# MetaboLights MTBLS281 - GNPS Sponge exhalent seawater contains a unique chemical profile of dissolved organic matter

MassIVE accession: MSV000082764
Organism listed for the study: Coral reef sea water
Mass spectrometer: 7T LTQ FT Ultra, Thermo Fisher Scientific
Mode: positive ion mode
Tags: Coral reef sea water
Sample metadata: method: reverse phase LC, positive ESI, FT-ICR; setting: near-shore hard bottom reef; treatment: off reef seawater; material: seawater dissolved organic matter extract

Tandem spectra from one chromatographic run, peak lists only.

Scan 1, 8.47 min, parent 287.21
mz,intensity
241.0689,5
242.2055,3
243.0913,4
257.1235,70
269.0941,100
270.1044,9

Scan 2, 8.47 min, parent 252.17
mz,intensity
138.0268,8
166.0182,37
192.0838,4
192.9645,3
194.0830,100
206.0933,6
208.0767,4
224.1375,3
233.1628,3
234.0905,94
235.0670,10
242.8124,3

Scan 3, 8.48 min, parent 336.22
mz,intensity
198.0853,4
272.1891,9
274.2020,7
276.2433,5
290.2240,16
292.1743,8
300.1370,11
301.2386,3
318.1724,100
319.1571,13
326.9302,5
336.2153,9

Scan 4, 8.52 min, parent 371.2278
mz,intensity
133.0166,89
177.0043,81
221.0310,24
239.1237,8
265.0692,16
283.0867,37
309.1660,9
311.1118,7
325.0426,10
326.2289,11
327.1785,39
335.1115,10
339.0180,6
352.1310,34
353.1245,100
354.0884,27
361.7461,7
371.2297,11

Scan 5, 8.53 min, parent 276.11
mz,intensity
176.1095,6
188.0974,5
202.1038,8
214.0043,4
216.1214,28
217.1123,7
218.1341,4
230.1519,19
231.0749,7
232.1955,12
232.9812,4
234.1359,18
244.2017,5
248.1170,7
257.0787,9
258.0603,100
259.0312,8
261.1239,4

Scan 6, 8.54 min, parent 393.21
mz,intensity
216.2258,8
300.0672,20
331.1828,10
332.1637,4
333.2228,6
334.1730,6
335.1456,4
347.1827,10
348.2951,6
349.1869,18
350.1750,3
357.1942,15
361.1519,9
365.1735,3
374.0190,9
375.1489,100
376.0599,22
383.8970,4

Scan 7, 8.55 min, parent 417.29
mz,intensity
356.2635,3
358.2892,4
371.1801,100
372.1991,98
373.1784,9
374.2398,5
381.1194,6
382.0052,3
390.2145,4
399.0361,58
400.1231,28
407.9768,5

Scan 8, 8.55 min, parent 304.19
mz,intensity
175.0349,8
204.1354,11
216.1937,5
218.1591,6
232.1645,5
240.0897,6
242.1071,9
244.1928,11
245.0320,8
258.1526,18
259.1297,6
260.1205,14
268.1849,8
272.2400,5
276.0854,9
285.1723,14
286.1502,100
287.0110,22

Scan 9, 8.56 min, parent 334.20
mz,intensity
220.2007,7
230.1007,4
234.1331,5
246.1157,5
248.0628,4
260.1166,7
272.1538,9
274.2281,6
275.2245,6
288.2021,19
289.0943,6
290.2498,16
298.1668,9
299.0666,4
306.1923,5
315.1826,8
316.1494,100
317.0846,13

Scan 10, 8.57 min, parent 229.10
mz,intensity
159.1331,3
159.9930,4
183.0517,100
188.0223,11
201.0617,8
211.0231,15

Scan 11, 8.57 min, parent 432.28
mz,intensity
311.9817,3
316.3860,4
359.3709,3
369.1460,3
370.2789,9
371.1779,7
372.1324,7
373.3348,4
386.0666,16
387.2951,8
388.1296,23
389.1312,7
396.2603,18
397.0148,10
404.1705,4
414.1116,100
415.1723,44
423.2372,6

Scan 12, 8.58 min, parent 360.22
mz,intensity
216.2343,4
296.0989,5
298.1835,11
299.2123,4
300.1986,8
313.2335,4
314.1421,15
315.2389,9
316.2293,21
317.0932,5
324.1207,13
325.1425,7
328.0404,5
332.2323,20
341.1665,17
342.1821,100
343.0959,26
350.9351,6

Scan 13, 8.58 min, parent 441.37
mz,intensity
369.2097,4
379.0872,5
380.3236,6
381.2515,4
382.2055,4
387.0898,4
395.0581,7
396.1660,9
397.1840,13
398.2184,10
405.1788,13
406.2244,7
409.0823,4
413.0934,4
414.1358,3
423.1069,100
424.1721,56
432.8013,4

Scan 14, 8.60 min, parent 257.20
mz,intensity
83.8807,9
114.1095,5
144.0155,6
156.1147,100
180.1973,4
198.1218,89
211.1091,4
212.9234,8
221.2121,3
229.2027,3
238.2042,4
239.1566,57
240.1877,9

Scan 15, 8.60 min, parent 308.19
mz,intensity
154.0293,5
234.0369,5
236.1105,5
244.0998,6
246.0454,4
247.1194,5
248.1332,9
249.2080,4
261.0366,4
261.9999,15
263.1611,5
264.1218,76
272.1590,10
276.1681,5
280.0570,4
289.1519,17
290.1367,100
291.1483,14

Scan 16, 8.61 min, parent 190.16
mz,intensity
120.0907,100
121.1013,46
129.9586,8
134.0879,57
135.0563,11
135.9852,13
143.9762,18
144.9537,10
146.0456,13
147.9548,43
148.9951,21
154.1439,15
161.1760,25
162.1097,54
163.1257,8
171.9784,99
173.0336,35
175.1373,16

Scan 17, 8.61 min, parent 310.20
mz,intensity
184.2035,4
246.1311,5
248.2793,9
250.2345,27
263.0717,5
264.1638,21
265.1950,7
266.1581,23
274.1742,14
278.1519,4
282.0988,5
291.1420,4
292.1573,100
293.0846,9
295.2493,3

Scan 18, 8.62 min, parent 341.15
mz,intensity
99.9654,37
277.9702,5
280.0925,5
281.0631,4
282.2106,5
295.2126,10
296.0873,100
297.1125,8
298.2062,4
305.1863,7
313.1480,4
322.1529,15
323.0700,61
324.1618,9
332.4022,5

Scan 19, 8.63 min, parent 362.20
mz,intensity
205.0657,6
248.1341,4
276.1852,4
288.2398,4
300.1122,9
301.1521,5
302.2238,8
316.1199,12
317.1354,10
318.1180,16
319.1555,4
326.0289,10
326.9889,4
330.1832,4
334.1396,7
343.2285,18
344.1786,100
345.1548,26

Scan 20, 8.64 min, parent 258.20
mz,intensity
83.9484,10
114.0016,5
144.0467,5
156.1014,100
157.1006,18
180.0457,3
198.0745,81
199.0817,17
239.1600,35
240.0466,15

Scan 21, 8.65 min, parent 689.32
mz,intensity
460.3339,5
553.1611,7
579.9531,10
627.1131,17
643.7243,10
644.5724,12
645.3292,15
648.9284,6
653.1307,28
654.1320,11
659.4079,5
661.7621,5
670.3639,44
671.1771,100
672.2025,16
676.8926,5
679.2715,10
680.1486,7

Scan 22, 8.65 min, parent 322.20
mz,intensity
146.9952,4
164.0761,3
206.1417,10
224.2629,6
260.1419,11
262.0934,8
268.2221,3
276.0623,9
276.9474,3
278.1462,19
280.1559,5
286.1642,25
294.2689,4
304.1764,100
305.1678,8
313.3847,4

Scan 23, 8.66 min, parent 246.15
mz,intensity
200.0754,5
202.0845,4
215.0579,100
218.0678,4
228.1264,21
229.0412,3

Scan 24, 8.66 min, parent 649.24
mz,intensity
545.0724,5
587.1399,10
589.4395,6
595.3278,4
603.0623,6
604.2285,13
605.1130,26
605.8665,5
613.0288,15
613.5408,9
617.0378,5
618.2443,6
630.2588,36
631.1088,100
632.1635,35
636.9745,5
639.7018,10
640.3035,7

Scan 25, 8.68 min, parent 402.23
mz,intensity
303.1231,3
340.1818,4
356.1954,7
358.1892,11
359.3382,3
366.2533,6
367.0846,6
384.1287,44
385.1147,100
392.9715,4

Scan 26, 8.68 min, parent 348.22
mz,intensity
216.0640,6
244.2256,6
260.1829,5
274.1502,83
275.1591,7
276.1411,5
286.1404,9
288.1895,9
302.2080,20
303.1201,7
304.1810,23
305.1673,5
312.1664,9
313.0284,6
320.1387,6
329.1702,12
330.1624,100
331.0808,36

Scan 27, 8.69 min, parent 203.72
mz,intensity
125.9027,47
147.9883,12
156.9617,12
158.1113,10
158.9711,13
160.0174,14
161.0520,22
162.0703,22
168.0633,26
172.1381,9
175.0156,52
176.0928,31
185.0211,49
185.9803,100
187.0828,12
188.0941,20
189.1354,7
194.1163,17

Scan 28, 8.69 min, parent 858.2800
mz,intensity
530.9431,9
546.0729,10
594.7997,13
704.7619,12
766.3237,10
778.1198,11
786.0805,8
796.1801,7
814.1144,17
817.7238,7
822.4706,13
823.1817,15
836.2155,12
839.0142,7
839.9316,100
840.6302,23
841.2916,6
846.1241,9

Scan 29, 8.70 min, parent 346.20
mz,intensity
218.0305,7
274.2960,4
283.1814,4
284.1913,7
285.1796,4
286.1317,7
300.2189,17
301.1400,6
302.2741,15
303.1641,4
304.2726,4
310.1625,8
314.1404,4
318.3073,10
327.1801,5
328.1284,100
329.0693,26
337.1190,4

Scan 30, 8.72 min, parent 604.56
mz,intensity
485.2128,4
516.1506,4
533.1081,4
542.1459,8
543.3563,5
545.3372,4
551.1372,5
559.1863,5
560.1896,22
561.2299,9
568.2835,21
569.1729,11
573.3253,5
585.6028,9
586.2357,100
587.2340,57
595.2238,6
596.0366,8

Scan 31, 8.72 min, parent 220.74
mz,intensity
110.9733,9
150.0640,5
160.1075,4
161.0092,7
175.0276,24
176.1317,9
177.0562,17
178.0748,12
179.0980,7
190.0573,6
191.0408,18
191.9795,20
193.1126,12
202.0257,78
202.9710,100
204.0601,8
205.1051,9
206.0733,6

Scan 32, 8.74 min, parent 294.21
mz,intensity
98.0144,4
224.0723,3
230.1144,4
232.1296,4
233.2944,3
234.1059,16
235.2608,4
248.1179,16
249.2056,4
250.1888,67
252.0454,4
258.1701,8
262.1237,5
266.1776,5
275.1641,4
276.1157,100
277.0788,10
284.8554,4

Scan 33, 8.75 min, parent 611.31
mz,intensity
549.3589,4
551.2064,3
565.1017,4
566.0076,5
567.1319,11
568.4012,3
575.1096,13
575.9620,6
579.0967,5
583.1964,4
592.2033,3
593.2025,100
594.2038,27
601.8541,12

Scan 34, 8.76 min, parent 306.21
mz,intensity
220.1211,6
230.2319,6
232.0758,22
233.2268,5
242.0318,7
244.2612,10
246.0312,11
247.0793,6
260.1976,19
261.1395,7
262.1493,31
263.2740,7
270.1390,8
274.1415,7
287.1939,13
288.1375,100
289.0443,25
297.2892,6

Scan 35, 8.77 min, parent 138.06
mz,intensity
55.0403,3
69.0013,7
71.9699,16
81.0884,8
82.0699,8
95.0920,7
95.9934,100
110.0083,89
111.0934,33
119.9111,48
120.9911,47

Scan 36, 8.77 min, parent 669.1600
mz,intensity
499.3117,4
552.3772,5
562.2424,7
567.1531,4
606.2307,4
607.2671,14
623.1381,12
624.3129,16
625.2820,24
632.0920,6
633.0917,19
637.4066,5
642.0667,5
650.3040,44
651.1957,100
652.2099,16
659.1774,5
659.6918,13

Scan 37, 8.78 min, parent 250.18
mz,intensity
138.0136,3
162.0844,3
168.0863,3
176.2022,3
190.1587,5
194.1597,3
204.1114,26
205.1183,3
206.2318,4
207.0561,5
208.0997,7
218.0891,7
221.0160,3
222.1158,4
232.0341,84
233.0428,10
240.7519,4
250.1823,100

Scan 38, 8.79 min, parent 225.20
mz,intensity
124.1311,5
152.0782,4
153.0823,10
165.0864,5
179.1121,5
189.0659,4
197.0307,6
207.1611,100
208.1421,9

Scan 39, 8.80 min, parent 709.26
mz,intensity
539.3503,6
581.1886,6
608.4944,5
627.4344,5
629.2499,5
647.0221,6
655.9622,7
659.0382,5
665.1220,20
668.6830,9
672.2930,6
673.1146,20
673.9960,11
690.2909,25
691.0938,100
691.8834,10
692.4172,6
699.7471,13

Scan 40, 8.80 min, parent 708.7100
mz,intensity
628.1993,8
636.0810,5
646.3118,5
647.1138,7
647.8101,11
655.1525,5
663.2058,11
664.1818,16
665.2605,20
672.1907,16
673.1970,19
674.4519,6
686.0036,6
690.1638,100
691.1212,69
692.1853,5
699.0840,6
699.8984,9

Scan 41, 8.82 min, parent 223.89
mz,intensity
163.0307,12
163.9420,6
165.0596,8
165.9556,5
177.0522,18
177.9867,10
179.0779,6
180.0462,7
181.0824,5
182.0686,5
186.9555,4
195.0631,7
196.1671,4
205.0637,81
206.0172,100
207.1413,10

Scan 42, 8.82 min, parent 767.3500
mz,intensity
473.2332,4
596.8712,4
669.3257,4
687.3259,10
704.9587,9
705.5126,6
714.6412,4
717.8278,7
721.1462,5
723.4008,27
726.6569,7
730.9887,16
735.1771,7
736.7612,6
745.0167,5
749.0197,100
749.5758,17
750.2612,21

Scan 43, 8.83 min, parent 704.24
mz,intensity
572.1561,5
606.2762,4
624.0125,6
642.2160,7
643.1605,5
647.0273,4
658.4259,6
659.4077,13
660.2800,14
664.2205,7
668.2291,30
672.1952,8
673.9652,5
685.2703,39
686.1801,100
687.0485,15
689.5251,5
694.8347,15

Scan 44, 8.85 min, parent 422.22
mz,intensity
192.0549,7
216.1416,6
340.1545,6
358.1452,4
360.1640,5
361.1719,4
362.2084,7
364.1669,6
368.1329,15
376.1840,21
377.1367,5
378.1973,10
386.1469,32
387.1729,4
403.2558,9
404.1825,100
405.2050,13
413.3112,4

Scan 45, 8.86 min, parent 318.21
mz,intensity
148.0040,9
199.1275,11
216.1950,4
230.1237,4
232.1256,4
244.1989,4
246.1936,4
256.1437,7
258.0965,8
259.1375,5
260.2082,4
272.1625,33
273.0543,5
274.1819,18
283.0588,4
290.1387,6
300.1067,100
301.0623,18

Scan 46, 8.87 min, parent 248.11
mz,intensity
229.0910,100
230.0896,84

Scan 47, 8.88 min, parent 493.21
mz,intensity
229.1082,25
247.0532,100
431.1684,6
446.9873,4
448.3251,4
449.1943,8
457.1478,8
458.1032,3
474.2441,4
475.0881,61
476.1327,10
483.9914,6

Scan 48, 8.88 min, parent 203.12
mz,intensity
146.0450,19
146.9355,5
156.9583,4
159.0410,6
159.9720,4
161.1278,8
167.0737,4
171.0604,3
175.0488,100
185.0501,60
186.0652,10
188.0900,58
193.8235,4

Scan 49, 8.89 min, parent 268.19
mz,intensity
155.0083,14
206.0368,4
208.0757,4
222.1390,23
222.9663,3
223.9280,6
226.0834,3
232.0058,6
233.1816,4
236.1640,4
240.1841,8
250.1682,100
251.0988,9
258.8288,7

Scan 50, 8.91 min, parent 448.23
mz,intensity
211.0375,6
220.0801,31
356.1505,6
366.3101,6
384.2423,10
385.1950,7
386.1823,8
388.1633,6
394.2325,5
402.2124,7
403.2021,8
404.1592,16
405.1059,5
412.1953,21
413.0913,10
429.2515,21
430.1878,100
431.1665,35

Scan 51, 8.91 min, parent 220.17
mz,intensity
174.0431,14
178.0570,3
202.1094,100
203.1032,4

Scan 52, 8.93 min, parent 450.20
mz,intensity
230.2094,7
276.1482,18
316.1454,9
334.0936,7
387.1834,6
388.1637,12
390.1347,8
396.1890,12
404.1785,10
405.1834,9
406.1288,15
413.1637,7
414.2116,22
415.0573,7
431.2253,45
432.1653,100
433.2234,31
440.9389,7

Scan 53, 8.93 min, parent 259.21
mz,intensity
113.9962,5
124.9922,12
127.9711,100
182.1320,10
200.0362,24
213.1121,9
213.9822,10
215.1136,6
216.0485,3
217.1595,4
224.2495,4
231.0889,7
240.2025,6
241.1010,41
242.1192,37
245.2005,5

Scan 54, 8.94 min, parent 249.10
mz,intensity
162.0839,6
203.0672,7
205.0441,6
207.0329,3
217.0736,8
221.1085,5
230.1304,8
231.0472,100
232.1149,7
233.1862,6

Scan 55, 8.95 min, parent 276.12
mz,intensity
135.9778,15
158.9808,5
162.0282,17
176.0525,19
177.1906,10
202.1200,12
203.1084,5
216.1738,11
217.0502,18
230.2014,32
232.2163,15
234.1244,35
240.1586,5
244.0995,6
248.2838,6
257.0862,14
258.1258,100
258.9947,9

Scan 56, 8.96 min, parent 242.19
mz,intensity
182.0379,12
210.0763,9
224.1565,100
225.0558,4

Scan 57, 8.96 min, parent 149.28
mz,intensity
73.0369,5
93.0584,13
102.9763,20
104.0101,10
104.9077,19
105.9025,5
106.9517,39
108.0294,22
120.0882,5
120.9626,62
131.1156,100
132.1326,17

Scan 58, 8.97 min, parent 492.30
mz,intensity
351.1682,3
412.2233,4
430.2012,8
432.1725,5
438.9737,40
439.4846,5
446.1830,10
447.0592,3
448.2092,17
456.1461,16
457.0761,9
461.2598,4
474.1391,100
475.0468,40

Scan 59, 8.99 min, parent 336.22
mz,intensity
246.1768,4
272.1520,10
276.1692,5
290.1432,17
292.1508,10
300.1288,20
301.0972,3
318.1942,100
319.1018,8
336.2197,10

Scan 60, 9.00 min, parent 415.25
mz,intensity
130.9649,4
132.9642,100
177.0274,70
220.9939,38
265.0737,22
283.0170,9
309.1589,27
327.1470,50
353.1229,11
354.2243,5
369.1034,7
371.2041,52
379.1919,12
396.2278,9
397.1617,80
398.1411,26
405.9067,6
415.2493,15
